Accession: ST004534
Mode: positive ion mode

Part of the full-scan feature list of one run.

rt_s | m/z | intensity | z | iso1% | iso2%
111 | 837.523 | 5.3e5 | - | - | -
111 | 814.389 | 4.8e5 | - | - | -
111 | 808.504 | 4.4e5 | - | - | -
111 | 810.488 | 4.3e5 | - | - | -
111 | 830.374 | 2.6e5 | - | - | -
111 | 832.688 | 2.1e5 | - | - | -
111 | 818.389 | 1.8e5 | - | - | -
111 | 844.486 | 1.4e5 | - | - | -
111 | 801.386 | 1.3e5 | - | - | -
111 | 817.550 | 1.2e5 | - | - | -
113 | 868.738 | 1.0e7 | - | - | -
113 | 870.753 | 1.0e7 | 1 | 48 | -
113 | 882.759 | 9.2e6 | 1 | 69 | -
113 | 865.724 | 1.7e6 | - | - | -
113 | 853.798 | 1.4e6 | - | - | -
113 | 899.789 | 1.3e6 | - | - | -
113 | 898.469 | 6.7e5 | - | - | -
113 | 858.702 | 6.2e5 | - | - | -
114 | 874.310 | 9.6e7 | - | - | -
114 | 868.261 | 8.4e6 | 1 | 33 | -
114 | 869.350 | 2.5e6 | 1 | 37 | -
114 | 887.790 | 7.8e5 | - | - | -
114 | 883.710 | 7.6e5 | - | - | -
114 | 859.605 | 4.2e5 | 1 | 63 | -
114 | 872.680 | 4.1e5 | - | - | -
114 | 870.226 | 3.2e5 | - | - | -
114 | 888.571 | 2.9e5 | - | - | -
115 | 896.292 | 4.4e7 | - | - | -
115 | 855.739 | 2.0e7 | - | - | -
115 | 891.337 | 1.1e7 | - | - | -
115 | 876.317 | 6.4e6 | 1 | 15 | -
115 | 867.737 | 2.7e6 | - | - | -
115 | 865.804 | 1.6e6 | - | - | -
115 | 851.456 | 1.2e6 | - | - | -
115 | 885.727 | 7.4e5 | - | - | -
115 | 859.407 | 6.2e5 | - | - | -
115 | 889.406 | 5.2e5 | - | - | -
115 | 869.611 | 2.5e5 | - | - | -
115 | 862.785 | 3.3e6 | - | - | -
115 | 897.777 | 1.8e6 | - | - | -
